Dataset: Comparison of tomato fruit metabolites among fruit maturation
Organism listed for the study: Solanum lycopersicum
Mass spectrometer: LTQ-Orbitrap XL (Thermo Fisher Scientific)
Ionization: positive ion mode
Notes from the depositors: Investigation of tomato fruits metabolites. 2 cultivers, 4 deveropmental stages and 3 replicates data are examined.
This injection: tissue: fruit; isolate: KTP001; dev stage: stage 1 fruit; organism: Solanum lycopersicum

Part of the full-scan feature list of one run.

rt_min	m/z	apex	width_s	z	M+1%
52.44	104.107	4.9e4	26	-	-
52.50	540.612	3.4e4	13	-	-
52.54	235.176	8.7e4	11	-	-
52.54	199.285	7.8e4	11	-	-
52.54	578.092	4.8e4	17	-	-
52.60	327.098	6.0e4	17	-	-
52.60	130.526	3.7e4	17	-	-
52.63	235.189	3.8e4	59	-	-
52.66	199.282	6.2e4	15	-	-
52.70	776.573	5.1e4	44	-	-
52.73	732.547	1.1e5	40	-	-
52.82	688.521	2.3e5	36	1	32
52.82	733.550	6.3e4	36	-	-
52.82	578.497	3.2e4	21	-	-
52.85	425.367	4.3e4	46	-	-
52.85	578.647	3.3e4	23	-	-
52.89	327.078	5.2e4	15	-	-
52.92	309.988	3.4e4	15	-	-
52.95	151.097	6.9e4	46	-	-
52.95	578.383	3.4e4	12	-	-
52.98	195.123	4.5e4	54	-	-
52.98	327.073	4.3e4	23	-	-
53.02	424.363	1.9e5	38	-	-
53.02	363.310	1.2e5	48	-	-
53.02	319.284	7.1e4	42	1	21
53.05	407.337	7.1e4	38	1	27
53.08	380.337	7.6e4	50	1	19
53.11	327.084	4.5e4	19	-	-
53.11	451.363	4.2e4	21	-	-
53.11	239.149	3.5e4	42	-	-
53.14	336.311	5.0e4	38	-	-
53.14	578.374	3.6e4	15	-	-
53.14	578.423	3.1e4	46	-	-
53.18	327.091	6.4e4	10	-	-
53.18	107.070	3.3e4	56	-	-
53.21	153.091	3.9e4	65	-	-
53.24	199.282	6.3e4	78	-	-
53.30	578.568	3.2e4	17	-	-
53.37	534.937	3.3e4	23	-	-
53.40	578.634	3.4e4	17	-	-
53.43	578.539	4.3e4	23	-	-
53.46	578.488	3.6e4	19	-	-
53.46	578.506	3.2e4	23	-	-
53.49	327.079	3.7e4	19	-	-
53.49	192.066	3.6e4	54	-	-
53.49	378.028	3.4e4	17	-	-
53.53	199.278	5.6e4	11	-	-
53.53	327.073	4.5e4	12	-	-
53.56	578.264	3.8e4	23	-	-
53.56	285.170	3.4e4	42	-	-
53.59	327.069	4.8e4	27	-	-
53.66	327.064	4.6e4	11	-	-
53.69	578.171	5.2e4	17	-	-
53.72	578.218	3.3e4	27	-	-
53.72	578.183	3.1e4	35	-	-
53.78	226.159	3.1e4	23	-	-
53.88	254.102	5.8e4	1359	-	-
53.88	327.075	3.5e4	8	-	-
53.88	578.055	3.2e4	25	-	-
53.94	235.176	8.0e4	24	-	-
53.94	578.025	3.5e4	17	-	-
53.94	376.046	3.4e4	11	-	-
53.94	578.126	3.3e4	17	-	-
53.94	577.995	3.1e4	24	-	-
53.97	109.101	4.1e4	48	-	-
54.01	601.472	3.2e4	35	-	-
54.04	327.271	3.9e4	130	-	-
54.07	327.069	4.3e4	15	-	-
54.10	235.185	8.0e4	37	-	-
54.13	235.176	1.1e5	9	-	-
54.13	199.283	5.6e4	7	-	-
54.13	578.068	4.0e4	36	-	-
54.13	378.043	3.3e4	73	-	-
54.16	327.079	4.8e4	18	-	-
54.18	219.211	7.2e4	16	-	-
54.18	110.020	5.7e4	47	-	-
54.18	327.088	4.5e4	5	-	-
54.21	237.221	7.0e4	20	-	-
54.21	578.343	3.6e4	26	-	-
54.24	513.419	4.1e4	24	-	-
54.24	578.503	3.8e4	17	-	-
54.27	469.393	4.7e4	28	-	-
54.33	407.337	6.5e4	28	1	24
54.33	578.544	3.7e4	11	-	-
54.37	424.363	1.3e5	30	1	27
54.37	578.450	3.9e4	22	-	-
54.40	319.284	1.6e5	26	1	18
54.40	363.310	1.5e5	28	1	22
54.40	336.311	7.4e4	28	1	21
54.40	235.175	4.7e4	26	-	-
54.43	380.337	8.7e4	26	1	23
54.43	578.354	3.9e4	18	-	-
54.46	275.258	5.9e4	21	-	-
54.49	327.093	4.7e4	10	-	-
54.59	327.078	5.7e4	8	-	-
54.65	235.176	7.1e4	13	-	-
54.65	235.185	6.5e4	19	-	-
54.68	242.248	9.4e4	19	-	-
54.68	578.561	3.4e4	8	-	-
54.71	199.276	7.4e4	29	-	-
54.84	199.273	4.7e4	19	-	-
54.84	578.344	3.4e4	10	-	-
54.90	327.100	3.8e4	10	-	-
54.97	199.275	7.1e4	40	-	-
54.97	327.105	4.7e4	10	-	-
54.97	578.221	3.5e4	13	-	-
55.00	578.281	3.1e4	8	-	-
55.03	578.414	3.3e4	19	-	-
55.09	327.122	5.0e4	19	-	-
55.09	578.666	3.2e4	21	-	-
55.16	578.465	4.5e4	10	-	-
55.19	199.277	6.0e4	13	-	-
55.22	130.526	3.5e4	19	-	-
55.22	578.695	3.4e4	13	-	-
55.25	254.248	1.9e5	21	1	17
55.29	811.418	7.7e4	10	-	-
55.32	578.575	3.2e4	19	-	-
55.35	235.184	6.7e4	158	-	-
55.38	327.115	3.6e4	32	-	-
55.41	327.124	4.1e4	15	-	-
55.41	578.279	3.4e4	11	-	-
55.48	126.055	5.7e4	138	-	-
55.48	834.615	3.2e4	47	-	-
55.54	578.591	3.6e4	15	-	-
55.57	327.125	3.9e4	19	-	-
55.61	504.323	4.8e4	27	1	38
55.61	578.556	3.8e4	25	-	-
55.61	578.621	3.3e4	17	-	-
55.64	487.297	4.5e4	28	1	32
55.67	199.274	6.8e4	17	-	-
55.67	578.695	3.3e4	15	-	-
55.76	235.175	5.8e4	32	-	-
55.76	327.135	4.7e4	13	-	-
55.82	790.589	1.2e5	48	-	-
55.82	242.248	6.1e4	20	-	-
55.91	791.592	6.2e4	39	-	-
55.91	540.947	3.5e4	18	-	-
55.91	578.647	3.3e4	21	-	-
55.94	235.177	8.0e4	31	-	-
55.94	578.674	3.7e4	12	-	-
55.97	336.326	1.1e5	31	1	30
56.03	199.278	6.3e4	11	-	-
56.06	327.201	4.9e4	46	-	-
56.06	368.316	3.7e4	25	-	-
56.06	818.914	3.4e4	35	-	-
56.09	641.483	6.0e4	44	1	39
56.09	327.101	4.5e4	10	-	-
56.12	113.964	6.9e4	932	-	-
56.12	199.276	6.1e4	39	-	-
56.12	660.516	5.5e4	41	-	-
56.12	616.490	5.4e4	47	-	-
56.12	327.107	5.3e4	9	-	-
56.12	578.343	3.9e4	10	-	-
56.15	578.450	4.8e4	10	-	-
56.15	685.510	4.4e4	41	1	44
56.15	403.232	3.6e4	19	-	-
56.15	578.414	3.2e4	9	-	-
56.23	327.090	5.8e4	23	-	-
56.23	578.591	3.3e4	28	-	-
56.29	327.083	3.8e4	12	-	-
56.29	578.315	3.6e4	23	-	-
56.29	466.410	3.2e4	22	-	-
56.32	597.457	6.1e4	42	1	42
56.32	199.277	6.0e4	15	-	-
56.32	578.629	4.1e4	15	-	-
56.35	553.431	5.7e4	47	1	42
56.38	235.176	7.5e4	12	-	-
56.40	578.581	3.5e4	25	-	-
56.43	509.405	7.9e4	48	-	-
56.43	578.522	3.9e4	28	-	-
56.49	195.123	1.2e5	55	-	-
56.49	327.070	5.9e4	12	-	-
56.49	578.293	3.7e4	16	-	-
56.52	212.092	7.2e4	776	-	-
56.55	239.149	9.2e4	58	-	-
56.55	199.278	6.2e4	21	-	-
56.55	578.450	3.3e4	20	-	-
56.58	283.175	7.1e4	48	-	-
56.58	370.332	4.9e4	18	1	26
56.58	327.082	4.8e4	13	-	-
56.61	421.352	2.0e5	53	-	-
56.61	263.237	1.3e5	19	-	-
56.61	465.378	1.1e5	46	1	30
56.68	245.226	7.9e4	19	1	25
56.68	578.639	3.7e4	25	-	-
56.74	151.097	1.7e5	57	1	9
56.74	235.186	6.9e4	22	-	-
56.74	422.356	6.6e4	45	-	-
56.74	235.175	6.2e4	21	-	-
56.77	327.095	5.4e4	17	-	-
56.80	333.300	2.0e5	54	-	-
56.80	578.602	5.5e4	10	-	-
56.80	578.564	3.6e4	25	-	-
56.84	422.384	4.6e4	50	-	-
56.87	578.370	5.0e4	17	-	-
56.90	350.326	1.6e5	47	1	19
56.90	327.099	5.9e4	15	-	-
56.90	378.358	4.8e4	57	1	33
56.90	334.303	4.4e4	47	-	-
56.93	395.356	7.1e4	50	-	-
